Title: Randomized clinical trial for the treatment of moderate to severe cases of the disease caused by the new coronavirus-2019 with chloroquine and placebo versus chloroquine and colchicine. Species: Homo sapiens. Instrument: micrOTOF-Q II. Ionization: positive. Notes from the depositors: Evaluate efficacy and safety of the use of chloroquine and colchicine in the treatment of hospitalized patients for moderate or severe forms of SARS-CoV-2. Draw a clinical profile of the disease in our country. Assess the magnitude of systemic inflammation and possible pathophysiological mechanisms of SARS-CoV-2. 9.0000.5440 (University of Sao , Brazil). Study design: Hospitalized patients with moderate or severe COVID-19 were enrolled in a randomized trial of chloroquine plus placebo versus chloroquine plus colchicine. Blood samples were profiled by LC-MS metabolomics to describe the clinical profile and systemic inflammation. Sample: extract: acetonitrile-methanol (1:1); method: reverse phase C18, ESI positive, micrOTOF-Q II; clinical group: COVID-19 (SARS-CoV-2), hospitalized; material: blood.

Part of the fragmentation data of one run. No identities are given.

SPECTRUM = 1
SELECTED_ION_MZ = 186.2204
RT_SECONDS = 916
# m/z (Th), I(rel)
61.7308, 69
78.2543, 85
99.7989, 999
100.6073, 77
130.1567, 676
133.4921, 230
183.8345, 108
186.2208, 238

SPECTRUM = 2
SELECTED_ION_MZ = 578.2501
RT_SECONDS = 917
# m/z (Th), I(rel)
102.0867, 124
104.0979, 249
105.1204, 226
262.9326, 695
266.0188, 134
267.9926, 203
284.9865, 341
305.9055, 184
322.0109, 999
324.0243, 341
325.0191, 235
346.9606, 138
367.1883, 207
417.0828, 189
429.1488, 157
479.2769, 129
496.3354, 134
506.2463, 180
526.2291, 138
531.2488, 216
532.3159, 221
578.2495, 161

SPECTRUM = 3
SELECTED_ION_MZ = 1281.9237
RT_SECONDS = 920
# m/z (Th), I(rel)
104.1031, 172
184.0817, 51
478.3227, 53
496.3362, 999
497.3374, 311
498.3340, 64
511.3750, 20
518.3143, 80
783.5498, 24
784.5615, 35
786.5958, 542
787.5924, 206
788.5972, 86
789.5832, 40
1279.9435, 32
1281.9130, 324

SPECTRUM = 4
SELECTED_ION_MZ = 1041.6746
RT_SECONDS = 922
# m/z (Th), I(rel)
104.1027, 652
105.1069, 47
184.0718, 60
363.2850, 32
364.9270, 31
378.9815, 90
390.9933, 48
393.0012, 31
460.2477, 43
478.3195, 57
479.3242, 52
496.3339, 761
497.3488, 98
518.3134, 41
528.3330, 98
534.3002, 39
546.3482, 641
547.3513, 247
548.3612, 30
617.2482, 43
674.2570, 32
1041.6802, 999

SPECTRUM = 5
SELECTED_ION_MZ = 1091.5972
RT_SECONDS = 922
# m/z (Th), I(rel)
104.1023, 376
105.1070, 46
459.2323, 46
478.3222, 77
480.3211, 20
496.3337, 999
497.3294, 244
498.3439, 54
518.3194, 60
534.2938, 44
547.3671, 23
991.6545, 36
992.6874, 31
993.6797, 33
1056.5758, 47
1091.5895, 233

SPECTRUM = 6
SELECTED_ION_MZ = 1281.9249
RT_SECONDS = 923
# m/z (Th), I(rel)
104.1031, 217
105.1107, 44
120.0752, 24
184.0764, 35
459.2437, 37
475.2215, 29
478.3262, 48
479.3136, 80
496.3352, 999
497.3309, 258
518.3181, 119
519.3143, 26
534.2989, 51
680.5650, 25
758.6327, 24
785.5535, 44
786.5903, 529
787.6051, 175
788.6025, 76
788.8259, 27
1279.8813, 27
1281.9150, 466

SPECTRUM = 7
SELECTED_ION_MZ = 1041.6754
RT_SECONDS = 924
# m/z (Th), I(rel)
104.1054, 889
136.0791, 68
308.1612, 58
342.3323, 78
361.9682, 61
389.0198, 58
405.0957, 61
423.0720, 68
478.3254, 237
496.3404, 658
497.3373, 309
518.3201, 144
525.1953, 79
528.3470, 97
546.3485, 722
547.3510, 190
558.1166, 58
601.2413, 78
723.5439, 99
840.4550, 69
975.4434, 72
1041.6729, 999

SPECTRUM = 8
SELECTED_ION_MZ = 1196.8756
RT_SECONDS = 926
# m/z (Th), I(rel)
102.0899, 51
104.1028, 360
324.2270, 46
464.9712, 48
478.3138, 96
479.3256, 49
496.3387, 999
497.3435, 189
510.3506, 73
518.3123, 168
612.2079, 56
618.2612, 76
661.4759, 47
683.5326, 48
701.5578, 127
702.5491, 57
723.5593, 66
787.6288, 51
838.1405, 60
865.7517, 65
926.2744, 49
1196.8835, 531

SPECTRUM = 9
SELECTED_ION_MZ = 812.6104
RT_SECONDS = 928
# m/z (Th), I(rel)
124.9965, 123
184.0660, 127
313.0498, 141
316.1151, 134
357.9784, 186
363.9257, 130
385.9125, 113
456.2296, 116
496.3282, 102
497.3400, 317
502.3171, 162
503.3302, 123
518.3374, 127
535.3691, 106
627.5258, 183
628.5649, 225
666.4898, 137
690.0925, 113
724.3763, 106
750.1893, 127
778.2566, 113
812.6098, 999

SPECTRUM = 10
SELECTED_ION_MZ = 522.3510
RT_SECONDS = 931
# m/z (Th), I(rel)
98.9831, 77
103.0120, 41
104.1017, 98
106.0593, 78
124.9970, 558
143.0551, 42
184.1012, 84
191.0987, 34
275.8747, 29
331.9101, 38
339.2829, 69
342.0041, 42
350.1046, 36
378.0250, 29
428.9281, 30
463.2184, 69
502.0353, 31
504.3296, 166
504.4531, 34
505.4490, 36
520.3342, 56
522.3457, 999

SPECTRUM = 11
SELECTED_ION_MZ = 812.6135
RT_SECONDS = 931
# m/z (Th), I(rel)
104.1005, 222
334.8572, 201
354.2951, 305
361.2355, 264
372.8524, 222
390.9079, 215
399.2629, 291
478.2504, 298
485.8775, 264
495.2421, 250
504.3543, 243
518.3156, 222
519.9702, 250
522.3253, 250
609.0820, 180
612.1987, 229
627.5467, 305
628.5250, 999
629.5281, 312
629.7732, 243
702.1583, 340
793.4753, 194

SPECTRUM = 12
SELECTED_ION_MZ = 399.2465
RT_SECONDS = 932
# m/z (Th), I(rel)
97.0687, 125
98.9820, 133
100.1375, 51
101.0923, 92
116.9806, 87
144.1015, 123
199.0604, 125
211.0960, 54
252.1371, 95
257.1688, 64
285.8452, 64
299.1584, 248
299.2711, 118
315.9469, 105
338.9380, 85
341.2640, 999
342.2568, 371
342.9379, 82
354.3779, 61
377.4543, 100
380.2923, 67
397.3197, 108

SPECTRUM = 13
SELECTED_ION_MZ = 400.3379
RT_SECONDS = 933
# m/z (Th), I(rel)
95.0819, 16
98.9803, 9
109.0153, 7
109.1006, 15
112.0973, 18
116.9686, 15
124.0121, 14
144.1010, 14
257.2432, 15
295.9143, 10
299.1600, 20
319.1417, 8
336.1011, 9
341.2619, 107
342.2794, 30
343.1082, 16
351.3155, 10
360.1359, 12
373.0072, 11
380.1960, 15
398.3104, 8
400.3389, 999

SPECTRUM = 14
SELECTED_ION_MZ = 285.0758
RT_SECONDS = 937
# m/z (Th), I(rel)
91.0497, 117
114.0039, 41
116.0377, 47
117.0557, 69
119.0677, 29
125.0118, 37
127.0273, 37
130.1572, 57
143.0678, 58
150.0002, 41
151.0354, 26
154.0408, 48
156.0297, 30
228.0755, 42
254.0732, 74
256.0800, 49
257.0843, 42
258.1175, 30
268.2572, 51
269.0923, 30
270.0577, 27
285.0743, 999

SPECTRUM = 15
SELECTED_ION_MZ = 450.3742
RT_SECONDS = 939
# m/z (Th), I(rel)
124.9176, 327
151.0213, 519
189.8799, 365
254.0011, 557
257.9132, 999
281.1078, 653
284.9769, 557
290.0150, 519
313.2664, 807
336.9516, 519
353.9025, 211
358.9347, 231
359.1417, 211
365.9715, 749
381.3814, 596
385.4473, 211
408.9852, 596
414.2881, 423
447.8391, 327

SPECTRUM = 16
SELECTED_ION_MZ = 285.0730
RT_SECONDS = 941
# m/z (Th), I(rel)
93.0505, 71
99.9222, 30
109.0801, 59
111.0003, 56
113.0221, 32
114.9949, 15
117.0569, 57
118.0568, 52
119.0649, 78
125.0174, 81
135.9720, 38
143.0563, 44
144.0665, 64
149.1246, 50
152.0190, 43
153.0733, 37
166.0048, 12
167.0731, 43
257.0678, 46
260.1638, 9
269.0531, 14
285.0756, 999

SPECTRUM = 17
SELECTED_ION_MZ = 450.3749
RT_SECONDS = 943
# m/z (Th), I(rel)
44.9285, 71
98.0561, 298
145.1193, 999
289.0472, 42
296.7560, 57
298.0730, 326
322.6691, 191
327.8337, 283
335.8891, 241
356.1776, 113
367.0219, 205
369.7500, 213
380.1636, 347
388.1953, 156
397.3361, 234
434.1743, 283
447.1530, 227

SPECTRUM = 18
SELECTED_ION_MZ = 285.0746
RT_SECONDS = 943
# m/z (Th), I(rel)
89.0483, 37
117.0509, 51
118.0583, 62
119.0637, 59
125.0200, 41
143.1019, 17
145.0645, 53
153.0674, 50
225.0521, 59
255.9198, 12
257.0821, 91
259.0815, 70
283.0809, 10
285.0768, 999

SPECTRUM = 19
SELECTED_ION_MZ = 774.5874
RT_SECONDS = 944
# m/z (Th), I(rel)
98.9844, 129
124.9901, 93
255.0067, 171
278.9884, 75
332.8044, 90
387.2685, 111
410.9438, 90
458.2795, 105
474.4748, 84
504.2233, 114
506.3756, 126
508.7327, 111
545.3475, 138
604.4850, 81
611.9865, 99
632.6348, 138
698.2463, 75
699.1232, 117
737.9890, 114
740.6678, 111
758.5540, 138
774.5822, 999

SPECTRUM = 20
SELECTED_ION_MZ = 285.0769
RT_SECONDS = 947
# m/z (Th), I(rel)
91.0454, 26
124.9964, 28
127.0045, 25
153.0649, 28
165.0733, 28
206.0865, 23
255.0870, 21
255.7772, 6
257.0789, 26
259.0760, 23
283.0019, 26
283.2150, 33
285.0732, 999

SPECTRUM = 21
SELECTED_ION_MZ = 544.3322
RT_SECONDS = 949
# m/z (Th), I(rel)
104.1049, 268
138.0279, 26
260.9945, 20
279.2516, 20
339.2896, 36
345.2186, 22
351.3679, 24
414.3045, 79
425.9536, 25
433.9766, 19
485.2607, 880
486.2558, 107
487.2607, 66
488.2693, 41
504.0289, 20
522.7828, 28
528.3393, 22
542.3118, 24
544.3284, 999

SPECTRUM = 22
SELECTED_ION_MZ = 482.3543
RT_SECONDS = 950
# m/z (Th), I(rel)
98.9788, 49
104.1023, 404
105.1057, 24
106.0659, 15
124.9989, 63
147.1053, 15
277.1347, 13
288.9925, 12
299.2797, 14
322.8505, 12
324.1362, 11
331.8779, 14
339.2940, 22
340.8276, 21
347.3117, 13
350.1063, 15
352.8431, 12
373.9220, 13
392.9166, 12
423.7519, 10
480.3481, 47
482.3565, 999

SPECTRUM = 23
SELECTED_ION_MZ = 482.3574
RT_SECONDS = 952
# m/z (Th), I(rel)
94.0549, 12
98.9765, 73
104.1040, 352
105.1072, 27
106.0529, 11
124.9949, 39
125.9241, 13
205.1897, 11
299.9988, 15
307.1151, 13
337.2490, 12
338.7820, 10
382.0569, 10
388.1736, 13
403.8775, 14
422.8092, 12
423.3980, 13
462.3112, 10
464.3405, 10
465.3721, 11
480.3376, 86
482.3526, 999

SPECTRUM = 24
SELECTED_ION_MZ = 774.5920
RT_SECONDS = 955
# m/z (Th), I(rel)
105.1002, 651
136.1182, 727
184.0682, 999
277.9587, 923
309.9941, 727
321.9755, 515
339.9710, 651
383.2610, 575
469.3093, 500
478.4282, 545
486.7762, 378
523.3641, 378
598.1857, 378
600.9428, 605
618.8184, 424
640.9011, 363
643.3916, 530
676.3991, 454
710.7567, 409
723.5692, 469
758.9634, 590
771.1495, 363

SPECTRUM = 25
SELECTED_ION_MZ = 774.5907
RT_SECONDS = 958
# m/z (Th), I(rel)
124.9920, 754
282.0124, 754
352.0085, 584
391.6790, 716
455.9691, 490
476.8692, 622
485.2473, 566
489.9287, 829
496.7626, 641
505.0967, 867
525.4353, 698
535.4473, 584
536.1125, 584
540.9178, 754
544.3345, 471
570.2220, 999
656.9570, 566
663.2527, 452
678.7990, 810
711.4492, 698
732.9450, 490
758.5278, 584

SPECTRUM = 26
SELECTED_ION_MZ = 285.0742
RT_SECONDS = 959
# m/z (Th), I(rel)
104.0466, 540
105.0313, 411
105.0968, 118
125.0128, 458
128.0727, 188
143.0709, 470
172.9692, 94
189.2351, 94
207.0787, 364
253.9244, 258
257.0731, 999
258.0725, 270
259.0819, 505
260.0823, 482
260.7493, 82

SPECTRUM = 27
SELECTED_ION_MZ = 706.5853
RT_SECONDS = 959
# m/z (Th), I(rel)
98.9781, 69
124.9990, 293
184.0715, 98
269.0359, 85
271.9814, 75
320.2334, 77
359.9411, 75
367.7805, 83
384.3357, 90
412.9186, 92
413.9074, 83
435.3336, 83
470.9617, 69
504.1390, 83
519.4072, 69
552.1557, 71
567.7834, 94
569.2110, 85
692.2538, 75
703.5641, 281
704.4915, 273
706.5752, 999

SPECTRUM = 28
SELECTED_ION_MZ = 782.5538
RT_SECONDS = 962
# m/z (Th), I(rel)
98.9729, 79
104.0997, 56
124.9938, 360
161.1356, 88
184.0887, 144
327.1618, 62
363.1675, 94
364.0477, 64
421.2507, 77
521.8143, 67
588.6740, 56
602.5087, 54
617.2391, 60
627.5215, 56
634.9450, 60
684.7150, 56
688.9170, 67
696.1694, 77
702.3502, 60
756.5182, 60
780.5696, 86
782.5555, 999

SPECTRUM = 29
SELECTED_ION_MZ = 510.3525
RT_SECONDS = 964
# m/z (Th), I(rel)
98.0641, 71
98.9765, 68
99.0796, 137
104.1015, 512
105.0662, 125
105.1069, 58
106.0592, 185
107.0596, 74
124.9950, 137
307.1185, 65
324.1247, 182
325.1249, 87
351.1172, 56
352.1090, 71
438.2193, 65
476.7367, 62
481.1393, 65
487.9025, 67
492.3387, 413
493.3475, 94
508.5515, 58
510.3472, 999

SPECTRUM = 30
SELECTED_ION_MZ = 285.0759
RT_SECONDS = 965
# m/z (Th), I(rel)
90.9794, 12
100.9904, 28
113.0083, 34
119.0759, 23
255.0679, 13
256.0279, 12
257.0732, 59
285.0765, 999

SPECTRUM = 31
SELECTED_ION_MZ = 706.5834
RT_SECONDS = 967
# m/z (Th), I(rel)
124.9980, 176
184.0750, 170
267.9502, 58
287.0626, 65
304.9425, 84
323.0830, 75
450.1582, 62
451.8094, 60
497.1936, 69
502.3257, 63
517.0987, 69
519.3882, 70
563.2775, 63
581.7296, 62
592.8060, 84
627.7734, 60
649.5332, 62
703.5614, 295
704.4595, 105
704.5937, 79
704.7281, 62
706.5869, 999

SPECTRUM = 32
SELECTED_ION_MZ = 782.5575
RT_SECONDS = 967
# m/z (Th), I(rel)
98.9797, 64
104.1039, 297
124.9910, 355
184.0707, 208
184.8611, 37
229.8988, 37
258.1379, 46
265.1832, 58
382.3615, 91
401.9250, 112
503.0410, 96
519.5755, 37
531.5338, 87
532.4841, 42
555.1342, 46
562.8670, 95
603.0804, 46
628.0890, 106
700.4432, 42
775.5214, 54
780.2084, 40
782.5639, 999

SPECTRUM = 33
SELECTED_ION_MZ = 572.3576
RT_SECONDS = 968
# m/z (Th), I(rel)
67.0263, 106
105.9289, 119
124.9967, 119
252.0405, 122
269.0236, 90
298.9655, 119
334.0229, 135
387.2564, 87
411.8513, 197
413.2418, 113
433.8804, 87
444.8494, 129
498.9860, 97
508.8412, 106
511.6017, 97
521.8575, 97
523.8763, 106
548.9392, 93
552.8672, 106
554.3544, 210
556.4259, 110
572.3576, 999

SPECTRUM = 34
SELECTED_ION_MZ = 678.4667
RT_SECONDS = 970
# m/z (Th), I(rel)
125.0222, 74
184.0641, 64
185.0728, 81
294.1628, 61
327.9796, 65
389.9737, 75
409.1900, 71
414.7905, 55
483.8612, 57
489.9265, 57
525.6613, 57
540.1041, 58
560.1675, 58
562.2847, 45
569.2378, 45
593.8849, 45
616.2460, 51
619.5193, 48
623.0222, 55
639.0033, 54
676.4641, 112
678.4705, 999

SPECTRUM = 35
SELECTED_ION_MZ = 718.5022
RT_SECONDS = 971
# m/z (Th), I(rel)
91.0463, 47
105.0670, 54
107.0760, 46
125.0067, 44
184.0695, 210
302.7899, 46
309.2622, 55
317.9879, 47
427.8417, 54
454.2798, 40
494.7387, 51
508.1927, 41
536.5205, 41
538.0616, 40
577.4894, 62
604.2066, 49
669.8756, 53
701.4888, 62
702.4576, 59
716.4467, 136
716.6340, 45
718.4965, 999

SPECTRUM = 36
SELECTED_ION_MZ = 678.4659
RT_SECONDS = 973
# m/z (Th), I(rel)
86.0881, 53
104.1059, 71
124.9975, 116
276.1276, 41
318.9525, 35
333.7755, 35
344.2182, 31
356.2687, 32
359.9614, 50
378.8488, 39
380.1452, 36
389.9661, 34
429.0977, 43
478.5836, 33
557.1337, 37
563.3981, 47
586.2781, 42
597.9917, 38
638.9918, 47
663.3984, 37
675.5122, 47
678.4641, 999

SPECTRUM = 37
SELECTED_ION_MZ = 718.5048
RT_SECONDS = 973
# m/z (Th), I(rel)
98.9803, 464
104.0973, 229
124.9896, 276
184.0754, 999
274.9196, 206
339.1695, 294
347.9691, 253
358.7713, 264
359.9421, 188
382.0932, 194
395.2921, 270
397.8008, 229
412.1864, 188
476.8306, 276
544.0181, 288
582.1794, 253
582.8487, 247
593.8369, 200
640.4694, 223
656.7564, 217
699.5502, 200
716.4902, 505

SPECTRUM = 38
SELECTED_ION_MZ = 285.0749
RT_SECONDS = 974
# m/z (Th), I(rel)
105.0240, 25
117.0515, 56
118.0647, 45
125.0166, 34
257.0960, 41
258.0901, 38
259.0760, 24
285.0790, 999

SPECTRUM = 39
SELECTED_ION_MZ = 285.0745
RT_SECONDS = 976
# m/z (Th), I(rel)
99.0187, 32
103.9849, 29
104.0678, 12
106.0653, 24
119.0627, 75
121.0948, 8
121.9997, 20
122.9994, 39
194.0934, 26
256.1754, 54
257.0837, 82
266.8869, 40
269.0219, 33
285.0757, 999

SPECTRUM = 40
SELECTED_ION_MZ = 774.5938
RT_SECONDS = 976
# m/z (Th), I(rel)
114.1119, 44
184.0791, 157
224.8643, 54
306.8741, 30
357.2914, 36
369.0127, 30
437.9243, 44
451.1247, 44
498.8649, 24
506.3477, 62
527.2411, 41
533.8329, 51
573.7892, 57
600.3090, 59
636.7663, 54
662.1931, 39
692.0249, 26
702.4627, 29
714.0929, 51
744.2664, 45
772.9047, 32
774.5942, 999

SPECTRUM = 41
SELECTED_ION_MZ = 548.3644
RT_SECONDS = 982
# m/z (Th), I(rel)
104.1041, 185
184.0636, 65
280.2864, 30
285.8404, 36
296.3258, 36
321.1435, 34
372.7382, 38
394.7720, 31
414.2937, 465
415.2974, 113
416.2730, 31
418.8979, 32
450.3008, 38
466.8439, 39
505.8165, 38
509.2632, 32
529.1536, 32
529.3266, 45
530.4111, 39
542.3038, 41
545.8206, 37
548.3687, 999

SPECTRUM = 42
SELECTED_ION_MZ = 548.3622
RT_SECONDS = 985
# m/z (Th), I(rel)
104.1017, 350
109.0973, 105
137.0878, 91
240.8301, 95
277.0102, 107
324.8790, 83
343.0659, 85
361.2775, 73
363.0838, 72
381.2712, 85
414.2980, 417
415.2975, 256
416.2934, 77
432.3225, 77
484.9805, 70
487.2480, 81
488.2255, 79
495.8296, 70
506.1855, 93
530.3527, 81
545.3508, 107
548.3605, 999

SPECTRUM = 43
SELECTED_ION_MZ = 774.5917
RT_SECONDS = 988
# m/z (Th), I(rel)
109.0304, 458
124.9936, 999
341.8863, 435
353.6592, 599
391.9483, 235
418.1699, 376
511.3689, 294
520.2442, 400
530.8042, 423
572.7693, 388
575.5143, 494
585.7921, 282
602.9369, 259
618.8942, 541
636.5255, 494
642.3664, 247
701.0168, 388
730.4957, 259
744.4957, 470
757.3629, 329
757.5880, 482
763.4701, 270

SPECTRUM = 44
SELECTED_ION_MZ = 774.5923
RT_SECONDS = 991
# m/z (Th), I(rel)
93.0598, 36
124.0460, 37
125.0327, 69
318.0585, 57
387.7724, 25
402.8582, 42
442.3123, 51
468.2266, 35
508.4206, 33
523.1034, 35
541.2991, 47
610.2371, 42
635.9282, 24
641.2816, 29
665.4197, 37
679.4611, 53
718.0493, 50
753.0051, 36
758.2784, 25
759.4033, 26
759.5425, 40
774.5895, 999

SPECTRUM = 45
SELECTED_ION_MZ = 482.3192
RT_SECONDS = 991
# m/z (Th), I(rel)
109.9274, 27
128.0497, 36
134.0998, 28
279.1112, 70
285.2758, 45
285.8039, 27
294.2618, 28
300.9040, 28
323.9554, 37
324.1407, 102
341.2977, 999
342.2965, 336
343.2892, 35
350.1133, 31
351.1311, 37
370.1478, 34
385.8766, 41
393.9283, 52
411.9569, 42
413.1195, 34
419.3009, 46
479.7115, 32

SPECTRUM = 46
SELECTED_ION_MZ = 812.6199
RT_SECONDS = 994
# m/z (Th), I(rel)
98.9851, 999
105.1077, 721
124.9929, 606
264.3223, 557
334.0261, 475
341.2834, 819
375.2513, 819
506.3525, 590
578.3820, 524
596.3276, 639
608.3000, 770
628.5170, 967
629.5264, 705
656.1196, 721
723.5617, 590
727.9222, 491
758.5373, 606
767.5541, 590
775.4750, 508
796.5767, 868
797.5304, 491
798.5298, 590

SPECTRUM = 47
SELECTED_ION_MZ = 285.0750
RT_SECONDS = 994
# m/z (Th), I(rel)
91.0507, 58
118.9004, 22
125.0139, 33
163.0069, 41
193.0755, 55
250.7457, 32
258.0663, 35
285.0773, 999

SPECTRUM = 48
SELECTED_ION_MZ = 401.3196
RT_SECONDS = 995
# m/z (Th), I(rel)
54.9864, 83
102.0829, 333
228.0408, 173
232.0094, 62
270.1356, 298
277.2183, 999
279.2304, 222
282.0461, 236
283.2410, 298
285.9457, 222
287.9539, 291
295.2335, 825
296.2179, 486
302.0251, 160
340.8402, 111
341.7275, 104
345.9989, 458
347.2828, 347
363.2926, 76
365.4178, 250
374.8322, 278
386.2502, 389

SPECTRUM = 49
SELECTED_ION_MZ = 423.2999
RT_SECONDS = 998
# m/z (Th), I(rel)
91.0479, 99
104.1120, 90
149.0014, 45
268.9016, 72
286.0853, 40
291.0057, 56
316.0152, 99
321.2935, 29
334.1544, 108
335.1794, 61
337.1667, 99
338.1903, 50
351.3016, 40
376.2827, 45
383.4364, 45
395.1983, 67
420.9997, 18
421.3708, 77
423.2984, 999

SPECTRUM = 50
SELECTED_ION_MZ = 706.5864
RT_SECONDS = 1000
# m/z (Th), I(rel)
86.0881, 52
102.0863, 50
104.1094, 69
105.0979, 61
124.9932, 199
184.0707, 200
318.0703, 48
387.4702, 58
391.0066, 48
425.2374, 41
457.2107, 41
524.3835, 41
533.8986, 41
538.3318, 46
559.3422, 53
562.4971, 44
671.8871, 46
690.4749, 46
703.5665, 61
704.4835, 206
704.6956, 50
706.5839, 999

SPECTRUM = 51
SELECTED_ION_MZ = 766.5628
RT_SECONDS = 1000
# m/z (Th), I(rel)
96.0299, 63
104.1071, 89
123.0766, 47
124.9905, 150
145.0968, 63
184.0709, 67
385.2802, 58
402.2219, 50
443.2405, 80
547.3276, 52
563.2443, 69
624.4838, 45
676.9463, 45
689.5285, 75
695.0910, 56
707.0655, 48
722.4745, 55
723.5129, 59
724.5280, 88
730.6482, 55
749.5079, 86
766.5573, 999

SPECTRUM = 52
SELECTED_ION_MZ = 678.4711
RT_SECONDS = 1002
# m/z (Th), I(rel)
109.1150, 33
124.9968, 107
240.2107, 52
301.1142, 37
329.1584, 40
330.9770, 37
373.0539, 37
389.3381, 39
423.3048, 39
437.9253, 34
519.3531, 34
529.7918, 34
536.2679, 35
555.3900, 35
564.1819, 37
577.0963, 42
602.4542, 40
608.7924, 58
661.4478, 35
676.4567, 165
676.6413, 34
678.4700, 999

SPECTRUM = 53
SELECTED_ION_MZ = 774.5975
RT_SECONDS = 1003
# m/z (Th), I(rel)
131.0810, 68
280.1776, 47
302.2221, 84
302.7246, 26
342.0036, 66
392.1797, 40
405.0361, 47
455.7706, 29
463.3233, 52
467.2375, 31
498.3310, 73
505.3856, 49
540.8483, 28
577.5140, 34
579.6622, 50
600.4459, 28
674.6921, 47
712.3474, 47
712.4900, 31
727.0857, 40
742.3442, 42
774.5966, 999

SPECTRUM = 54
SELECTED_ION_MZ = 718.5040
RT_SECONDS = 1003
# m/z (Th), I(rel)
91.0452, 45
104.0998, 77
121.1020, 48
124.9965, 93
184.0692, 89
236.0079, 45
268.0741, 35
335.2596, 38
427.9697, 37
457.1588, 41
459.2533, 46
489.0876, 35
512.6802, 36
512.7681, 48
569.9869, 48
638.8294, 39
650.8333, 37
655.7686, 42
715.4654, 50
715.6687, 43
716.4918, 186
718.4970, 999

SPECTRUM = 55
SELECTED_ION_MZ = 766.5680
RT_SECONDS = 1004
# m/z (Th), I(rel)
270.2139, 80
286.8279, 99
313.2883, 83
407.1255, 95
415.2383, 85
424.9860, 95
437.9845, 107
447.9391, 83
480.3263, 80
489.5403, 95
502.3232, 80
513.0820, 107
526.3660, 83
556.4003, 83
594.3066, 88
623.5065, 149
624.4716, 99
626.7082, 80
654.7346, 95
689.8386, 88
694.4486, 97
766.5577, 999

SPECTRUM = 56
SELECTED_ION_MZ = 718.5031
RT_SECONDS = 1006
# m/z (Th), I(rel)
98.9813, 118
104.1008, 39
120.0704, 38
257.0740, 30
271.9772, 41
299.0318, 31
317.0836, 37
356.7951, 36
367.2127, 42
435.2308, 38
472.2102, 34
482.3108, 52
507.7797, 33
581.8176, 32
582.7384, 35
586.0268, 34
643.7719, 48
650.9501, 34
702.2043, 31
714.5184, 32
716.4852, 104
718.4989, 999

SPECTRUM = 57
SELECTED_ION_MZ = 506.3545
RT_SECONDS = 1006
# m/z (Th), I(rel)
103.0268, 115
106.0622, 99
135.9692, 102
265.0297, 94
302.8211, 96
342.3003, 118
346.1215, 129
350.1031, 115
384.1877, 88
394.9976, 94
398.1035, 88
402.0748, 121
422.0798, 94
423.7765, 86
461.2485, 999
462.2664, 236
463.2946, 107
496.8261, 99
497.9151, 115
504.2952, 142
504.4641, 94
506.3552, 268

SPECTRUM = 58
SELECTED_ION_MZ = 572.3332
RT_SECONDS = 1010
# m/z (Th), I(rel)
115.9688, 432
125.0041, 262
286.1155, 415
299.0906, 322
304.9324, 254
323.7727, 313
378.7769, 322
389.7760, 271
399.3268, 271
415.2079, 279
443.6964, 347
490.1348, 322
497.0472, 313
510.8573, 584
513.9082, 356
514.8360, 356
521.6781, 390
528.1794, 322
536.2344, 415
538.2391, 999
552.1586, 271
552.7941, 457

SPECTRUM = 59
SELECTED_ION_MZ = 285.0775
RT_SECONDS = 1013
# m/z (Th), I(rel)
91.0493, 79
117.0432, 40
119.0747, 95
128.0151, 33
143.0608, 33
165.0499, 22
168.1534, 15
193.0894, 29
222.0889, 32
242.0350, 30
248.2733, 35
257.0629, 35
259.0699, 23
285.0796, 999

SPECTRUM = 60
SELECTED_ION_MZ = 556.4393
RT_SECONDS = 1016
# m/z (Th), I(rel)
91.0458, 197
112.0123, 192
116.1146, 280
118.9623, 192
125.0063, 261
301.2533, 241
318.2439, 236
324.0585, 359
327.1963, 221
370.0663, 197
371.2279, 999
372.2269, 394
402.8082, 231
413.2585, 280
416.2628, 261
427.0146, 197
442.9334, 212
457.8646, 212
465.9135, 212
482.7668, 197
512.8451, 251
541.4163, 394

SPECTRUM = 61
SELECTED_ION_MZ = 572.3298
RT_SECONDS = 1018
# m/z (Th), I(rel)
155.0067, 132
184.0751, 132
273.9784, 165
311.0904, 193
321.1355, 169
348.8900, 136
351.2547, 108
371.2013, 156
408.0748, 185
444.8011, 160
459.8579, 120
475.9596, 140
490.8803, 120
506.9815, 193
507.6742, 193
518.3898, 124
524.0861, 169
529.1111, 177
536.0663, 156
554.0817, 124
556.4250, 112
572.3254, 999

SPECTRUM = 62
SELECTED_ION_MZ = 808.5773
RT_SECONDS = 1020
# m/z (Th), I(rel)
86.0872, 90
93.0624, 88
104.1103, 184
124.9988, 206
146.9796, 90
184.0861, 100
269.0034, 71
409.3719, 94
463.8419, 94
573.9305, 72
603.5245, 108
606.7565, 76
625.7335, 80
626.5598, 112
627.5345, 270
628.5256, 88
677.0704, 82
750.5172, 127
762.3473, 74
781.2891, 76
793.6424, 125
808.5715, 999

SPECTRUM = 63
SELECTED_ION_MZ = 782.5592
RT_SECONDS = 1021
# m/z (Th), I(rel)
98.9785, 416
104.0996, 121
124.9986, 481
184.0721, 710
185.0748, 110
320.0320, 66
377.9761, 59
477.3676, 78
502.3239, 227
574.4103, 88
599.7878, 63
646.2552, 63
653.9333, 68
661.8784, 82
694.2343, 65
724.8882, 107
746.3911, 59
750.0042, 76
757.8943, 70
766.1120, 86
780.5171, 270
782.5677, 999
